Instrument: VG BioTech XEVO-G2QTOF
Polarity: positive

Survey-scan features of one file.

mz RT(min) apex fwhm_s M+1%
207.064 3.65 1.7e2 3 -
128.955 3.65 1.6e2 2 -
154.988 3.65 1.5e2 2 -
126.090 3.65 1.4e2 2 -
378.114 3.65 1.3e2 2 -
159.042 3.67 3.6e2 4 -
130.966 3.67 3.5e2 4 -
409.128 3.67 1.9e2 1 -
333.192 3.67 1.9e2 2 -
171.142 3.67 1.3e2 4 -
443.300 3.67 3.6e2 2 38
207.133 3.67 2.0e2 1 -
171.991 3.67 1.9e2 3 -
533.132 3.67 2.0e2 1 -
735.338 3.67 1.7e2 3 -
181.051 3.67 1.7e2 3 -
373.064 3.67 1.2e2 2 -
330.189 3.68 1.8e2 3 -
341.074 3.68 1.5e2 2 -
159.046 3.68 4.3e2 2 -
735.316 3.68 1.6e2 1 -
480.188 3.68 1.2e2 3 -
734.324 3.68 4.3e2 2 -
141.094 3.68 1.7e2 2 -
181.124 3.68 1.4e2 2 -
112.018 3.69 2.1e2 3 -
178.058 3.69 1.9e2 3 -
169.122 3.69 1.4e2 1 -
293.101 3.69 4.5e2 5 -
169.978 3.69 3.9e2 3 -
110.022 3.69 2.5e2 2 -
387.212 3.69 1.7e2 2 -
757.207 3.69 1.2e2 1 -
373.072 3.69 2.6e2 4 -
141.958 3.69 1.8e2 1 -
480.167 3.69 1.5e2 2 -
199.986 3.69 1.4e2 2 -
195.066 3.69 1.3e2 1 -
113.964 3.70 1.6e2 2 -
536.148 3.70 1.6e2 1 -
165.091 3.70 1.3e2 1 -
144.083 3.70 1.3e2 3 -
183.136 3.70 1.2e2 2 -
387.203 3.70 3.4e2 1 -
462.232 3.70 2.4e2 3 -
330.194 3.70 1.8e2 1 -
147.045 3.70 1.6e2 3 -
375.069 3.71 1.4e2 4 -
567.170 3.71 1.3e2 1 -
110.020 3.71 4.9e2 3 -
341.064 3.71 2.6e2 2 -
216.125 3.71 2.0e2 2 -
125.096 3.71 1.5e2 1 -
501.190 3.71 4.4e2 2 -
128.107 3.71 3.8e2 2 -
435.200 3.71 2.2e2 1 -
202.949 3.71 1.4e2 1 -
843.263 3.71 1.3e2 1 -
373.066 3.71 3.2e2 1 -
171.993 3.71 2.5e2 1 -
227.163 3.71 2.5e2 1 -
126.092 3.71 1.2e2 2 -
551.189 3.71 1.2e2 2 -
470.096 3.71 1.2e2 1 -
128.952 3.72 2.0e2 1 -
207.065 3.72 1.7e2 1 -
462.244 3.72 1.3e2 1 -
154.989 3.72 1.2e2 2 -
158.004 3.72 1.6e2 3 -
153.126 3.72 1.3e2 7 -
167.106 3.73 1.6e2 2 -
427.172 3.73 1.6e2 2 -
323.115 3.73 1.6e2 4 -
537.220 3.73 1.3e2 2 -
625.384 3.73 2.0e2 2 -
210.154 3.73 2.0e2 2 -
173.130 3.73 1.2e2 3 -
128.948 3.74 2.1e2 1 -
149.097 3.74 1.4e2 4 -
195.065 3.74 1.3e2 5 -
625.396 3.74 1.2e2 2 -
641.171 3.74 3.1e2 4 -
625.375 3.74 2.1e2 3 -
169.975 3.75 2.4e2 7 -
195.100 3.75 1.4e2 5 -
365.133 3.78 4.1e2 4 -
127.039 3.78 3.6e2 4 -
207.137 3.78 3.5e2 5 -
253.144 3.78 2.2e2 5 -
436.155 3.78 1.7e2 4 -
163.059 3.79 5.1e2 4 -
137.096 3.79 2.9e2 5 -
85.028 3.79 2.4e2 5 -
241.070 3.79 2.3e2 5 -
133.049 3.79 2.3e2 4 -
427.154 3.79 2.2e2 4 -
97.030 3.80 2.1e2 6 -
887.354 3.80 1.3e2 3 -
187.132 3.81 2.6e2 6 -
181.121 3.81 1.6e2 4 -
154.992 3.81 1.5e2 3 -
155.107 3.81 1.3e2 4 -
417.173 3.82 2.7e2 5 -
177.051 3.82 2.1e2 5 -
197.117 3.83 4.4e2 3 -
151.113 3.83 1.4e2 3 -
359.167 3.83 4.5e2 4 -
964.299 3.83 2.8e2 5 53
128.952 3.83 2.8e2 4 -
377.133 3.83 2.8e2 2 -
481.182 3.83 2.3e2 3 -
580.214 3.83 1.2e2 2 -
371.146 3.84 1.4e2 3 -
211.132 3.84 1.7e2 3 -
413.215 3.84 1.3e2 2 -
135.117 3.84 1.2e2 12 -
141.957 3.84 1.2e2 6 -
177.054 3.85 3.1e2 5 -
585.238 3.85 1.3e2 2 -
184.985 3.85 1.2e2 1 -
182.985 3.85 1.8e2 11 -
293.105 3.85 1.9e2 2 -
405.132 3.85 1.7e2 2 -
323.114 3.85 1.5e2 1 -
181.128 3.85 1.2e2 6 -
631.204 3.85 1.2e2 1 -
568.188 3.86 2.4e2 2 -
171.991 3.86 1.8e2 3 -
403.115 3.86 1.5e2 3 -
202.951 3.86 1.5e2 2 -
199.987 3.86 1.3e2 3 -
347.147 3.86 1.3e2 3 -
510.295 3.86 1.3e2 1 -
933.242 3.86 3.8e2 2 -
196.061 3.86 1.4e2 2 -
186.955 3.86 2.5e2 8 -
965.282 3.86 2.4e2 3 -
429.171 3.86 1.8e2 2 -
601.230 3.86 1.3e2 2 -
433.159 3.87 2.8e2 5 -
123.080 3.87 2.7e2 5 -
412.214 3.87 2.4e2 2 -
169.978 3.87 1.9e2 5 -
163.110 3.87 1.8e2 2 -
606.275 3.87 1.7e2 5 -
503.179 3.87 1.2e2 2 -
163.035 3.87 2.4e2 9 -
137.062 3.87 1.4e2 2 -
175.075 3.88 3.9e2 4 -
251.128 3.88 3.0e2 5 -
163.072 3.88 2.2e2 4 -
583.231 3.88 1.6e2 7 -
295.103 3.88 1.3e2 8 -
665.079 3.89 2.0e2 6 -
325.054 3.89 1.9e2 6 31
309.123 3.92 3.6e2 6 -
1274.215 3.92 2.4e2 4 -
612.103 3.92 2.0e2 5 -
129.052 3.92 1.8e2 6 -
208.137 3.92 1.7e2 5 -
757.233 3.92 1.6e2 7 -
630.635 3.92 1.4e2 6 50
85.028 3.92 1.4e2 6 -
450.113 3.94 4.0e2 3 -
325.058 3.94 2.4e2 9 25
363.139 3.95 4.8e2 6 -
389.219 3.95 2.0e2 4 -
608.290 3.95 1.6e2 6 -
664.083 3.95 1.4e2 5 -
398.179 3.96 1.8e2 6 -
518.013 3.96 1.4e2 5 -
345.570 3.96 1.3e2 6 -
111.019 3.98 4.1e2 3 -
181.122 3.98 2.0e2 3 -
227.164 3.99 3.5e2 8 -
341.137 3.99 3.4e2 3 -
177.057 3.99 2.8e2 3 -
466.098 3.99 2.2e2 3 -
177.054 4.00 3.0e2 10 -
206.076 4.00 1.9e2 5 -
142.122 4.00 1.6e2 6 -
153.125 4.00 1.5e2 6 -
128.945 4.00 1.2e2 3 -
207.063 4.01 2.6e2 2 -
533.221 4.01 1.5e2 3 -
311.127 4.01 4.3e2 3 -
209.154 4.01 2.8e2 5 -
128.951 4.01 2.4e2 12 -
339.101 4.01 1.7e2 3 -
387.204 4.02 1.9e2 12 29
219.102 4.02 1.6e2 1 -
169.084 4.02 2.7e2 4 -
111.020 4.03 4.8e2 2 -
107.085 4.03 1.7e2 3 -
371.154 4.03 1.2e2 3 -
207.069 4.03 1.6e2 3 -
191.141 4.04 1.9e2 3 -
148.061 4.04 1.2e2 5 -
425.156 4.06 3.0e2 3 -
112.018 4.06 2.8e2 3 -
486.737 4.06 1.7e2 3 -
145.050 4.06 1.6e2 6 -
486.229 4.06 1.6e2 10 -
141.089 4.06 1.5e2 4 -
251.171 4.06 1.4e2 6 -
752.336 4.06 1.2e2 5 -
182.190 4.07 4.9e2 5 -
207.134 4.07 2.2e2 8 -
141.956 4.07 1.3e2 6 -
227.164 4.08 4.9e2 6 -
555.367 4.08 4.1e2 2 -
377.320 4.08 3.8e2 4 -
591.380 4.08 2.4e2 4 -
427.177 4.08 2.2e2 4 -
195.063 4.08 1.5e2 8 -
933.495 4.08 1.4e2 2 -
183.194 4.08 1.2e2 5 -
413.339 4.09 4.2e2 4 -
753.444 4.09 4.1e2 4 -
395.331 4.09 3.5e2 3 -
393.315 4.09 2.9e2 3 -
375.306 4.09 2.7e2 2 -
755.348 4.09 2.5e2 4 -
933.267 4.09 2.0e2 3 -
427.165 4.09 1.4e2 5 -
933.523 4.09 1.2e2 3 -
633.122 4.10 4.4e2 4 -
311.235 4.10 3.1e2 5 -
191.145 4.10 2.4e2 6 -
753.331 4.10 2.3e2 5 -
389.215 4.10 2.0e2 3 -
411.313 4.10 1.4e2 5 -
329.243 4.11 1.5e2 3 -
143.069 4.12 1.3e2 4 -
251.127 4.13 1.7e2 3 -
111.017 4.16 3.0e2 5 -
606.278 4.17 3.5e2 6 -
434.126 4.20 2.7e2 6 -
1242.241 4.22 3.1e2 2 87
129.054 4.22 1.7e2 8 -
503.020 4.23 2.0e2 3 -
634.126 4.23 1.4e2 9 -
217.156 4.23 1.4e2 3 -
337.571 4.24 2.0e2 3 -
168.064 4.24 1.9e2 3 -
158.004 4.24 1.8e2 2 -
317.060 4.25 4.4e2 5 -
479.117 4.25 2.7e2 5 -
435.165 4.25 2.4e2 4 -
609.290 4.26 3.5e2 5 -
167.071 4.26 2.3e2 3 -
609.273 4.26 1.5e2 7 -
603.353 4.27 3.0e2 3 -
109.101 4.27 2.2e2 8 -
112.020 4.27 1.5e2 5 -
423.279 4.27 1.4e2 4 -
459.300 4.27 1.3e2 7 -
590.265 4.27 1.2e2 4 -
184.985 4.27 1.2e2 5 -
505.271 4.27 2.9e2 3 -
163.040 4.27 1.7e2 6 -
373.130 4.27 1.2e2 7 -
197.116 4.28 3.9e2 4 -
423.296 4.28 3.0e2 4 -
457.286 4.28 2.0e2 3 -
373.217 4.28 1.9e2 5 -
594.297 4.28 1.7e2 2 -
211.171 4.28 1.6e2 5 -
182.983 4.28 1.5e2 12 -
590.292 4.28 1.3e2 7 -
584.223 4.29 2.1e2 5 -
171.994 4.29 1.5e2 5 -
139.077 4.30 4.4e2 4 -
606.266 4.30 2.9e2 4 -
197.080 4.30 2.8e2 3 -
584.234 4.30 2.2e2 6 -
186.957 4.30 2.2e2 7 -
141.094 4.30 2.0e2 4 -
236.142 4.31 4.4e2 5 -
606.279 4.31 1.9e2 5 -
151.111 4.31 1.5e2 8 -
421.192 4.31 1.4e2 5 -
236.145 4.34 3.9e2 5 -
157.999 4.34 1.4e2 6 -
301.181 4.34 1.3e2 4 -
213.148 4.34 1.3e2 9 -
207.062 4.34 1.9e2 3 -
688.238 4.34 1.2e2 2 -
112.018 4.35 2.7e2 10 -
387.202 4.35 1.3e2 6 -
141.091 4.35 2.8e2 10 -
608.284 4.35 1.5e2 3 -
1169.388 4.35 1.2e2 7 -
624.275 4.36 2.1e2 3 -
345.241 4.36 1.6e2 4 -
423.300 4.36 1.3e2 4 -
469.259 4.37 5.1e2 4 -
177.053 4.37 4.7e2 8 19
137.095 4.37 4.4e2 3 -
187.097 4.37 3.2e2 4 -
339.108 4.37 2.2e2 5 -
451.244 4.37 1.9e2 4 -
487.260 4.37 1.8e2 6 -
425.162 4.37 1.7e2 3 -
533.209 4.37 1.4e2 5 -
487.268 4.38 2.9e2 7 -
450.114 4.38 2.7e2 4 -
151.075 4.38 2.6e2 3 -
416.273 4.38 2.1e2 6 -
586.254 4.38 2.1e2 5 -
608.295 4.38 1.7e2 3 -
345.252 4.38 1.5e2 3 -
562.200 4.38 1.5e2 4 -
409.161 4.39 3.7e2 5 -
441.293 4.39 2.1e2 3 -
450.104 4.39 1.5e2 4 -
173.130 4.39 1.2e2 4 -
483.245 4.40 3.0e2 3 -
416.258 4.40 2.9e2 3 -
567.223 4.40 2.8e2 4 -
1037.500 4.40 2.1e2 2 -
187.060 4.40 1.4e2 3 -
597.164 4.40 1.4e2 4 -
624.287 4.40 1.2e2 2 -
171.992 4.40 2.2e2 9 -
586.229 4.40 1.8e2 2 -
267.174 4.40 1.2e2 3 -
257.191 4.41 4.8e2 3 -
239.178 4.41 3.8e2 1 24
169.977 4.41 3.4e2 8 -
435.151 4.41 2.6e2 2 -
611.157 4.41 2.1e2 2 -
285.180 4.41 2.0e2 2 -
163.040 4.41 1.6e2 2 -
601.243 4.41 1.5e2 4 -
339.115 4.41 1.4e2 1 -
202.951 4.41 1.4e2 6 -
197.118 4.41 1.4e2 4 -
455.264 4.41 1.3e2 3 -
123.079 4.41 1.3e2 5 -
483.235 4.42 4.0e2 3 -
327.230 4.42 1.8e2 3 -
465.226 4.42 1.8e2 2 -
141.087 4.42 1.8e2 2 -
738.346 4.42 1.6e2 2 -
590.273 4.42 1.5e2 5 -
375.234 4.42 2.7e2 1 -
130.963 4.42 2.1e2 1 -
195.065 4.42 1.9e2 4 -
753.311 4.42 1.2e2 3 -
110.020 4.42 3.7e2 2 -
325.107 4.42 1.4e2 3 -
737.320 4.42 1.4e2 3 -
484.236 4.42 1.3e2 1 -
142.120 4.42 1.2e2 4 -
435.158 4.43 3.4e2 2 -
128.951 4.43 2.7e2 5 -
308.091 4.43 1.8e2 2 -
213.188 4.43 1.7e2 2 -
735.318 4.43 1.5e2 3 -
195.140 4.43 1.2e2 4 -
375.242 4.43 1.9e2 1 -
608.303 4.44 2.0e2 3 -
585.230 4.44 1.8e2 1 -
935.288 4.44 1.6e2 2 -
225.152 4.44 1.3e2 2 -
607.270 4.44 1.2e2 3 -
606.285 4.44 2.7e2 4 -
608.286 4.44 2.4e2 2 -
372.210 4.44 2.1e2 2 -
441.292 4.44 1.6e2 2 -
624.287 4.44 1.4e2 2 -
426.160 4.45 2.4e2 4 -
611.169 4.45 1.8e2 2 -
596.180 4.45 1.8e2 1 -
550.207 4.45 1.4e2 5 -
469.267 4.45 1.4e2 6 -
606.269 4.45 4.2e2 4 -
550.227 4.45 1.4e2 5 -
531.206 4.45 1.3e2 2 -
933.242 4.46 4.1e2 5 -
409.159 4.46 3.3e2 3 -
592.310 4.46 2.4e2 1 -
141.086 4.46 1.4e2 3 -
128.947 4.46 1.2e2 6 -
595.162 4.46 4.2e2 5 -
163.147 4.46 1.3e2 5 -
223.132 4.46 1.2e2 4 -
595.180 4.47 2.8e2 4 -
416.257 4.47 1.4e2 4 -
149.048 4.47 1.3e2 3 -
89.507 4.47 1.2e2 7 -
593.302 4.47 3.8e2 3 -
137.096 4.50 4.0e2 3 -
409.173 4.50 2.5e2 4 -
449.116 4.50 2.1e2 4 -
413.179 4.50 2.1e2 3 -
547.206 4.50 1.6e2 4 -
567.208 4.50 1.5e2 4 -
184.984 4.50 1.3e2 10 -
